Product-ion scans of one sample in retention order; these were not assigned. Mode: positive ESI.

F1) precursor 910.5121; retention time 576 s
strong (>30%): 87.0767 99.1164 101.1309 108.1276 115.1156 117.1343 166.1892 175.1981 204.2321 233.2633 262.2942 291.3210
medium (5-30%): 81.0605 137.1565 157.1808 159.1989 176.2030 195.2196 320.3595 349.3880 387.4356 907.9673

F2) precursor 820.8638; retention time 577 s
strong (>30%): 820.8640
medium (5-30%): 101.1107 157.1825 764.4882 764.8080 765.1605 765.4826 797.8548 816.8818 817.8685 818.3906 818.8840
weak (<5%): 81.0576 117.1326 198.1955 264.2827 291.3348 293.3135 341.3637 768.8190 817.9258 817.9786

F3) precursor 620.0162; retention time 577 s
strong (>30%): 81.0600 99.1155 101.1340 115.1178 117.1343 175.1976 215.2267 247.9227 248.2603 267.2809 273.2852 273.7923 305.9903 331.3388 380.3831 389.3978 409.4302 438.4580 438.9582 447.4684 467.4882 505.5283

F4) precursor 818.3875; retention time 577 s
strong (>30%): 814.8497 815.3442 815.8705 816.3718
medium (5-30%): 87.0760 99.1184 115.1219 157.1792 206.2199 233.2617 234.2632 337.2327 649.6912 764.4925 764.8095 765.1602 769.3206 797.8405 798.3526 799.3597 816.8806 818.3878

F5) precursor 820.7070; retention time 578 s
strong (>30%): 818.2321 818.7324 820.7123
medium (5-30%): 87.0584 101.0916 115.0920 117.1127 157.1491 175.1688 215.2043 233.2133 764.6662 764.9978 797.6926 798.1943 798.6934 816.2136 816.7226 817.2123 817.7363 817.7912 818.6657

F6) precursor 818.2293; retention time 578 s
strong (>30%): 117.1120 157.1551 797.7067 814.6847 815.1981 815.7039 816.2191 816.7208 818.2328
medium (5-30%): 81.0435 115.0943 123.0628 215.1302 365.2083 380.3414 530.4536 719.6344 764.3110 765.3534 792.6841 798.2012 798.7175

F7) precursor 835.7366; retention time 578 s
strong (>30%): 99.0983 835.7401
medium (5-30%): 115.0966 117.1121 157.1500 175.1645 229.1879 233.2227 325.2808 389.3208 438.3742 438.8766 467.3968 496.4186 525.4468 554.9843 583.5022 670.5836 719.6254 737.6431 795.6804 833.7488

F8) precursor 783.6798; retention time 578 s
strong (>30%): 781.6909 783.6762
medium (5-30%): 87.0570 99.0990 117.1125 124.1087 157.1517 171.1439 215.1871 233.2243 235.2001 292.2700 302.2757 369.2863 389.3312 403.3425 445.3194 779.6545 779.6918 780.6457 781.3673 782.0211

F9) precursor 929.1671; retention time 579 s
strong (>30%): 929.1666
medium (5-30%): 87.0427 117.0897 157.1178 389.2543 447.2928 505.3362 563.3758 564.3867 621.4153 622.4176 679.4587 680.4603 737.5015 738.5013 795.5455 853.5864 854.5954 907.6048 911.6229 926.6915 927.1926

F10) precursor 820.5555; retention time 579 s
strong (>30%): 818.0759 820.5531
medium (5-30%): 87.0452 101.0699 115.0746 117.0881 157.1221 264.1805 337.1040 449.3229 708.4787 764.1877 764.5137 764.8531 797.5548 798.5475 816.5647 817.0667 817.5597 817.6436 818.5353 818.5875

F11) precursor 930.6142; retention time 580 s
strong (>30%): 930.6199
medium (5-30%): 87.0425 99.0788 117.0894 389.2555 447.2947 505.3336 563.3765 621.4144 679.4612 737.5010 795.5341 853.5899 907.6199 908.1163 911.6245 928.1361 928.6462
weak (<5%): 175.1312 233.1732 908.6193 927.1943

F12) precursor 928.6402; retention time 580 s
strong (>30%): 87.0423 505.3370 679.4554 928.6449
medium (5-30%): 99.0797 117.0896 175.1324 203.1291 233.1750 447.2910 563.3794 621.4256 622.4233 680.4664 737.4997 795.5524 853.5964 907.6143 908.1331 911.6196 925.6348 926.6801

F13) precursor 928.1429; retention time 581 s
strong (>30%): 87.0421 447.2966 563.3773 679.4559 737.5051 795.5430 907.6216 908.1143 928.1516
medium (5-30%): 99.0780 117.0911 175.1309 203.1245 233.1768 371.2408 445.2720 505.3418 621.4191 853.5800 908.6228 911.6295 926.1754

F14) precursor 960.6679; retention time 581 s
strong (>30%): 960.6674
medium (5-30%): 117.0885 679.4606 792.5970 793.6050 957.3163 957.6727 958.1924 958.6901
weak (<5%): 87.0417 175.1306 233.1778 337.1006 429.2588 621.4191 737.4949 793.4785 794.6044 795.5565 893.6075 930.6421 957.1757

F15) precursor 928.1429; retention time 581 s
strong (>30%): 928.1463
medium (5-30%): 87.0433 99.0791 117.0899 175.1323 203.1252 233.1757 273.1881 313.1991 505.3300 563.3728 621.4154 679.4639 737.5024 795.5400 853.5833 907.6202 908.1213 908.6221 909.1185 925.6639 926.1692

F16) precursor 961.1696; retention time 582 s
strong (>30%): 961.1716
medium (5-30%): 117.0890 792.5948 793.6135 957.1956 957.6686 958.1930 958.6885 959.1875 959.6617
weak (<5%): 337.1066 447.2951 503.3164 505.3386 563.3839 679.4570 853.5830 911.6296 912.6509 931.1342 931.6424 957.5795

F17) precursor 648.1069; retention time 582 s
strong (>30%): 337.1050 648.1068
medium (5-30%): 117.0897 338.1053 361.2326 362.2422 646.4304
weak (<5%): 81.0306 115.0757 175.1332 186.1230 247.8349 273.1863 305.8750 389.2514 409.7731 438.2947 505.3259 621.4197 645.4214 645.4940 645.7961

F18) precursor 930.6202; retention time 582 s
strong (>30%): 928.1420 928.6485 930.6220
medium (5-30%): 87.0429 908.1279
weak (<5%): 115.0779 117.0888 157.1192 261.1695 389.2465 447.2902 621.4269 737.5058 765.5103 880.5992 907.6157 908.6254 909.1287 926.1619 926.6918 927.1822 927.6294

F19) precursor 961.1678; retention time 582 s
strong (>30%): 959.6577 961.1705
medium (5-30%): 958.1895 958.6917 959.2004
weak (<5%): 81.0301 99.0785 117.0896 337.1079 563.3810 619.4072 679.4598 680.4653 737.5110 738.5099 792.5999 795.5559 956.7410 957.1794 957.6785 958.1072 958.5868

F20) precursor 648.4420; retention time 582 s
strong (>30%): 337.1037 648.4423
medium (5-30%): 338.1075 361.2357 645.4930 646.4390
weak (<5%): 81.0287 215.1475 233.1732 256.9559 267.1751 273.1875 351.2296 389.2566 409.2640 561.3608 563.3727 619.3964 646.1281 646.5065 646.7874 646.9238

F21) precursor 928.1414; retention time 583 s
strong (>30%): 87.0432 907.6218 908.1206 928.1414
medium (5-30%): 88.0461 99.0818 115.0730 117.0898 145.0848 175.1354 203.1248 313.2010 338.1015 563.3887 621.4214 679.4520 679.4729 795.5481 908.6359 920.6615 924.6369 925.6633

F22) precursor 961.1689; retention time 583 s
strong (>30%): 961.1699
medium (5-30%): 958.1889 958.6929 959.1927 959.6620
weak (<5%): 87.0423 99.0786 175.1318 337.1110 447.2910 505.3326 563.3752 621.4162 737.5009 792.6040 793.6032 795.5406 853.5806 957.1824 957.6831 958.5406 959.5275

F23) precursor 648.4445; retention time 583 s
strong (>30%): 337.1029 648.4439
medium (5-30%): 117.0897 338.1030 646.4449
weak (<5%): 81.0310 87.0425 186.1227 215.1473 247.8300 248.1688 273.1848 286.8629 325.2200 447.2982 496.3311 505.3346 561.3548 608.4230 621.4171 645.4901 646.9319

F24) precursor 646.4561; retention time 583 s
strong (>30%): 117.0901 337.1056
medium (5-30%): 81.0317 185.1145 186.1254 215.1588 244.1675 247.8286 248.1646 255.1567 267.1805 273.1868 286.8626 361.2344 409.2819 437.7790 447.2915 467.3133 496.3231 563.3792 621.4154 640.4279

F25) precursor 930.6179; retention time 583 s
strong (>30%): 930.6221
medium (5-30%): 87.0428 907.6101 908.1170 928.1440 928.6461
weak (<5%): 117.0899 157.1212 175.1289 186.1281 203.1291 256.1648 341.1962 359.2037 737.4990 823.5299 908.6307 909.1334 909.6157 926.1959 926.6801 927.6595

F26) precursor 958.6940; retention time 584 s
strong (>30%): 958.6949
medium (5-30%): 99.0793 117.0899 175.1319 329.1960 389.2466 447.2920 505.3370 563.3763 621.4127 679.4654 680.4647 737.5056 738.5001 793.4935 795.5437 853.5880 911.6500 912.6556 955.7115 956.2202 957.1816

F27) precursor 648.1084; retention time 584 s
strong (>30%): 337.1048 648.1094
medium (5-30%): 117.0896 247.8304 338.1070
weak (<5%): 81.0309 101.0945 175.1318 186.1250 215.1443 244.1647 267.1767 286.8604 302.2002 305.8716 325.2143 380.2488 389.2581 447.2900 505.3342 563.3765 646.4435

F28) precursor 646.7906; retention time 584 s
strong (>30%): 247.8305 337.1029
medium (5-30%): 81.0310 99.0791 117.0897 175.1315 186.1238 228.8204 233.1741 267.1744 273.1884 302.2111 305.8715 331.2230 351.2234 409.2666 438.2806 447.2884 505.3315 563.3742 621.4163 646.7855

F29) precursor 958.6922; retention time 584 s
strong (>30%): 958.6924
medium (5-30%): 99.0760 115.0761 117.0889 175.1356 233.1726 389.2638 447.2921 505.3386 563.3752 619.4092 621.4130 679.4605 680.4726 737.5068 795.5375 853.5867 911.6426 912.6265 955.7048 956.2249 956.7245

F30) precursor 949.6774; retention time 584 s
strong (>30%): 117.0893 945.6484 946.1494 946.6529
medium (5-30%): 87.0414 99.0786 101.0953 115.0735 157.1211 175.1306 215.1466 233.1732 244.1666 273.1844 302.2061 331.2277 505.3291 563.3860 679.4636 737.5051 922.6474 947.1551

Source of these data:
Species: Homo sapiens
Acquired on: maXis
Material: feces
Data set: Danone fermentation study
Keywords: fecal, fermentation, fermented foods
Accession: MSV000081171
